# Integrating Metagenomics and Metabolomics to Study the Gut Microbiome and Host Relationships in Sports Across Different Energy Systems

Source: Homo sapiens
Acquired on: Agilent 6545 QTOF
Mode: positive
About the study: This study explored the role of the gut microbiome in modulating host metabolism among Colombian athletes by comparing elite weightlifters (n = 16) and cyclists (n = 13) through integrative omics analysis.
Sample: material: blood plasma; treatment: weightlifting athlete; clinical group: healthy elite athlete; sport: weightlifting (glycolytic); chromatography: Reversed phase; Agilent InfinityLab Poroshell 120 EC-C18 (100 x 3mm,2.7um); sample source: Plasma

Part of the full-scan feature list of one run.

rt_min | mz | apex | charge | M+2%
14.26 | 314.270 | 3.2e3 | - | -
14.26 | 781.592 | 3.1e3 | - | -
14.26 | 728.587 | 2.5e3 | - | -
14.26 | 834.650 | 2.0e3 | - | -
14.26 | 530.365 | 2.0e3 | - | -
14.26 | 766.622 | 1.2e3 | - | -
14.28 | 570.458 | 6.1e3 | 1 | -
14.28 | 745.558 | 1.6e3 | - | -
14.28 | 597.507 | 1.6e3 | - | -
14.28 | 215.889 | 1.5e3 | - | -
14.28 | 212.238 | 1.3e3 | - | -
14.28 | 405.336 | 1.3e3 | - | -
14.28 | 599.504 | 1.2e3 | - | -
14.29 | 403.358 | 6.1e3 | 1 | -
14.29 | 509.382 | 3.4e3 | 1 | -
14.29 | 132.102 | 2.9e3 | - | -
14.29 | 579.499 | 2.4e3 | - | -
14.29 | 848.590 | 2.3e3 | - | -
14.29 | 433.368 | 1.8e3 | - | -
14.29 | 719.567 | 1.7e3 | - | -
14.29 | 235.206 | 1.5e3 | - | -
14.29 | 291.234 | 1.3e3 | - | -
14.31 | 387.312 | 6.1e3 | - | -
14.31 | 326.306 | 5.0e3 | - | -
14.31 | 478.330 | 4.0e3 | - | -
14.31 | 84.946 | 2.5e3 | - | -
14.31 | 263.238 | 2.3e3 | - | -
14.31 | 548.523 | 2.2e3 | - | -
14.31 | 313.274 | 2.1e3 | - | -
14.33 | 100.957 | 6.9e3 | - | -
14.33 | 526.432 | 4.6e3 | - | -
14.33 | 568.429 | 3.2e3 | - | -
14.33 | 195.122 | 2.7e3 | - | -
14.33 | 860.496 | 2.6e3 | - | -
14.33 | 493.388 | 1.8e3 | - | -
14.33 | 878.476 | 1.6e3 | - | -
14.33 | 121.072 | 1.6e3 | - | -
14.33 | 972.466 | 1.4e3 | - | -
14.33 | 337.168 | 1.3e3 | - | -
14.34 | 797.587 | 2.6e3 | - | -
14.34 | 515.370 | 1.9e3 | - | -
14.34 | 524.452 | 1.8e3 | - | -
14.34 | 896.452 | 1.7e3 | - | -
14.34 | 283.175 | 1.7e3 | - | -
14.34 | 878.463 | 1.6e3 | - | -
14.36 | 619.492 | 4.6e3 | - | -
14.36 | 482.406 | 4.2e3 | 1 | -
14.36 | 435.348 | 3.0e3 | - | -
14.36 | 562.424 | 2.7e3 | - | -
14.36 | 569.432 | 2.3e3 | - | -
14.36 | 486.343 | 2.0e3 | - | -
14.36 | 428.337 | 1.8e3 | - | -
14.36 | 720.589 | 1.7e3 | - | -
14.36 | 563.427 | 1.6e3 | - | -
14.36 | 595.491 | 1.4e3 | - | -
14.36 | 863.508 | 1.4e3 | - | -
14.36 | 826.556 | 1.4e3 | - | -
14.36 | 506.360 | 1.3e3 | - | -
14.38 | 547.520 | 5.0e3 | - | -
14.38 | 475.341 | 3.1e3 | - | -
14.38 | 555.367 | 2.8e3 | - | -
14.38 | 450.320 | 2.5e3 | - | -
14.38 | 239.149 | 2.3e3 | - | -
14.38 | 781.618 | 2.1e3 | - | -
14.38 | 828.552 | 1.6e3 | - | -
14.38 | 764.595 | 1.6e3 | - | -
14.38 | 177.112 | 1.3e3 | - | -
14.38 | 800.669 | 1.2e3 | - | -
14.39 | 461.323 | 3.6e3 | - | -
14.39 | 773.618 | 2.5e3 | - | -
14.39 | 277.216 | 1.9e3 | - | -
14.39 | 141.114 | 1.8e3 | - | -
14.39 | 812.548 | 1.8e3 | - | -
14.39 | 417.337 | 1.5e3 | - | -
14.39 | 572.453 | 1.5e3 | - | -
14.39 | 792.546 | 1.4e3 | - | -
14.39 | 920.477 | 1.4e3 | - | -
14.39 | 590.453 | 1.3e3 | - | -
14.39 | 611.366 | 1.3e3 | - | -
14.39 | 755.599 | 1.3e3 | - | -
14.39 | 75.954 | 1.3e3 | - | -
14.41 | 337.201 | 4.5e3 | - | -
14.41 | 326.163 | 2.9e3 | - | -
14.41 | 438.379 | 2.5e3 | - | -
14.41 | 147.081 | 2.3e3 | - | -
14.41 | 123.117 | 1.4e3 | - | -
14.41 | 573.448 | 1.4e3 | - | -
14.41 | 587.455 | 1.3e3 | - | -
14.41 | 473.325 | 1.3e3 | - | -
14.41 | 824.612 | 1.3e3 | - | -
14.41 | 822.599 | 1.2e3 | - | -
14.42 | 449.363 | 6.4e3 | 1 | -
14.42 | 505.332 | 2.5e3 | - | -
14.42 | 587.513 | 2.5e3 | - | -
14.42 | 115.964 | 1.9e3 | - | -
14.42 | 734.603 | 1.9e3 | - | -
14.42 | 924.485 | 1.7e3 | - | -
14.42 | 627.535 | 1.6e3 | - | -
14.42 | 867.540 | 1.2e3 | - | -
14.44 | 420.216 | 7.7e3 | - | -
14.44 | 121.028 | 4.1e3 | - | -
14.44 | 431.353 | 3.9e3 | - | -
14.44 | 296.128 | 3.7e3 | - | -
14.44 | 920.454 | 2.8e3 | - | -
14.44 | 885.500 | 2.6e3 | - | -
14.44 | 158.154 | 1.3e3 | - | -
14.44 | 223.169 | 1.3e3 | - | -
14.46 | 890.531 | 2.3e3 | - | -
14.46 | 515.373 | 1.8e3 | - | -
14.46 | 745.557 | 1.8e3 | - | -
14.46 | 617.475 | 1.7e3 | - | -
14.46 | 163.075 | 1.5e3 | - | -
14.46 | 503.378 | 1.3e3 | - | -
14.46 | 916.518 | 1.3e3 | - | -
14.46 | 898.466 | 1.3e3 | - | -
14.47 | 718.575 | 2.2e3 | - | -
14.47 | 773.651 | 1.6e3 | - | -
14.47 | 304.318 | 1.5e3 | - | -
14.47 | 887.512 | 1.3e3 | - | -
14.47 | 727.574 | 1.2e3 | - | -
14.49 | 716.520 | 5.8e3 | 1 | -
14.49 | 479.333 | 2.8e3 | - | -
14.49 | 587.424 | 1.9e3 | - | -
14.49 | 890.503 | 1.5e3 | - | -
14.49 | 835.297 | 1.4e3 | - | -
14.49 | 821.584 | 1.3e3 | - | -
14.51 | 281.248 | 4.4e3 | - | -
14.51 | 565.412 | 4.2e3 | 2 | -
14.51 | 184.088 | 1.8e3 | - | -
14.51 | 533.457 | 1.4e3 | - | -
14.51 | 79.938 | 1.3e3 | - | -
14.52 | 263.237 | 2.1e3 | - | -
14.52 | 413.306 | 1.8e3 | - | -
14.52 | 423.347 | 1.6e3 | - | -
14.52 | 925.487 | 1.4e3 | - | -
14.52 | 337.168 | 1.3e3 | - | -
14.52 | 810.724 | 1.2e3 | - | -
14.54 | 533.382 | 4.7e3 | - | -
14.54 | 684.564 | 2.4e3 | - | -
14.54 | 771.572 | 2.4e3 | - | -
14.54 | 97.101 | 1.6e3 | - | -
14.54 | 922.138 | 1.5e3 | - | -
14.54 | 504.345 | 1.4e3 | - | -
14.54 | 631.483 | 1.4e3 | - | -
14.54 | 823.644 | 1.3e3 | - | -
14.54 | 923.466 | 1.2e3 | - | -
14.56 | 672.491 | 7.5e3 | 1 | -
14.56 | 493.350 | 3.5e3 | - | -
14.56 | 453.357 | 2.4e3 | - | -
14.56 | 907.494 | 2.1e3 | - | -
14.56 | 716.563 | 2.0e3 | - | -
14.56 | 878.480 | 1.7e3 | - | -
14.56 | 848.644 | 1.2e3 | - | -
14.57 | 862.506 | 2.7e3 | 1 | -
14.57 | 748.578 | 1.9e3 | - | -
14.57 | 777.469 | 1.9e3 | - | -
14.57 | 391.358 | 1.7e3 | - | -
14.57 | 485.356 | 1.5e3 | - | -
14.59 | 507.273 | 5.1e3 | - | -
14.59 | 147.080 | 3.7e3 | - | -
14.59 | 864.490 | 2.4e3 | - | -
14.59 | 62.929 | 2.2e3 | - | -
14.59 | 433.368 | 1.9e3 | - | -
14.59 | 697.576 | 1.8e3 | - | -
14.59 | 946.470 | 1.5e3 | - | -
14.59 | 521.886 | 1.4e3 | - | -
14.59 | 149.036 | 1.4e3 | - | -
14.61 | 904.478 | 8.5e3 | - | -
14.61 | 543.398 | 3.8e3 | 2 | -
14.61 | 390.313 | 3.0e3 | - | -
14.61 | 319.300 | 2.3e3 | - | -
14.61 | 577.407 | 1.9e3 | - | -
14.61 | 417.336 | 1.8e3 | - | -
14.61 | 553.407 | 1.6e3 | - | -
14.61 | 521.420 | 1.5e3 | - | -
14.61 | 414.298 | 1.3e3 | - | -
14.61 | 868.525 | 1.2e3 | - | -
14.62 | 886.505 | 2.7e3 | - | -
14.62 | 399.246 | 1.9e3 | - | -
14.62 | 352.340 | 1.9e3 | - | -
14.62 | 337.329 | 1.6e3 | - | -
14.62 | 441.321 | 1.3e3 | - | -
14.64 | 628.464 | 7.5e3 | 1 | -
14.64 | 519.405 | 4.5e3 | - | -
14.64 | 493.389 | 4.4e3 | - | -
14.64 | 521.386 | 3.5e3 | - | -
14.64 | 878.468 | 2.1e3 | - | -
14.64 | 799.606 | 1.7e3 | - | -
14.64 | 374.304 | 1.6e3 | - | -
14.64 | 534.385 | 1.5e3 | - | -
14.64 | 855.581 | 1.2e3 | - | -
14.66 | 161.097 | 4.6e3 | - | -
14.66 | 559.398 | 4.5e3 | - | -
14.66 | 537.415 | 4.3e3 | - | -
14.66 | 713.500 | 2.5e3 | - | -
14.66 | 102.955 | 2.1e3 | - | -
14.66 | 916.517 | 1.7e3 | - | -
14.66 | 902.481 | 1.5e3 | - | -
14.66 | 561.413 | 1.4e3 | - | -
14.66 | 866.501 | 1.3e3 | - | -
